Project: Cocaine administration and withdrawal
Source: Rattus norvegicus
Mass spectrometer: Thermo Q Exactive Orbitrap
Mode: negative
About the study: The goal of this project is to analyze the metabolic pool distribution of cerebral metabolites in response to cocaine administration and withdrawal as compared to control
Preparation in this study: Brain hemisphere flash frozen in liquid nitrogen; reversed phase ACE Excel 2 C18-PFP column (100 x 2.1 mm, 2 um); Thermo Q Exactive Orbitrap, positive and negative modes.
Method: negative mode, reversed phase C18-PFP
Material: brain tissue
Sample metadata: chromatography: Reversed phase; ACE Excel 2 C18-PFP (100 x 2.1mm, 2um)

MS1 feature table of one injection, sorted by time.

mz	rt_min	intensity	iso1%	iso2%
806.1	3.74	2.1e4	-	-
257.2	3.75	3.9e4	21	4
362.1	3.75	8.5e3	-	-
283.2	3.75	8.1e3	-	-
589.3	3.75	6.4e3	-	-
905.3	3.75	5.8e3	67	24
957.6	3.75	5.6e3	-	-
997.9	3.76	1.5e4	55	-
601.1	3.76	7.4e3	-	-
751.6	3.77	1.0e4	-	-
998.3	3.77	9.9e3	-	-
957.2	3.77	9.3e3	-	-
815.6	3.77	5.9e3	-	-
241.1	3.78	1.9e4	14	-
821.4	3.78	6.3e3	30	-
947.4	3.78	6.3e3	58	-
802.3	3.78	1.9e4	19	-
641.7	3.78	1.7e4	-	-
831.5	3.78	1.6e4	-	-
974.2	3.79	7.2e3	-	-
397.3	3.79	6.2e3	31	-
973.7	3.80	2.2e4	34	10
664.4	3.80	1.1e4	-	-
969.3	3.80	7.9e3	-	-
430.4	3.80	5.9e3	-	-
330.2	3.80	5.9e3	30	-
329.2	3.81	5.7e3	-	-
614.9	3.82	4.1e4	-	-
869.5	3.82	2.2e4	48	19
820.2	3.82	1.9e4	-	-
986.6	3.82	5.7e3	-	-
764.8	3.83	6.1e3	-	-
994.2	3.83	6.1e3	61	-
228.3	3.83	7.5e3	-	-
887.7	3.84	2.7e4	10	-
532.4	3.84	1.2e4	-	-
698.2	3.85	1.6e4	-	-
601.4	3.85	1.5e4	44	-
281.2	3.85	1.5e4	30	-
683.5	3.85	6.9e3	-	-
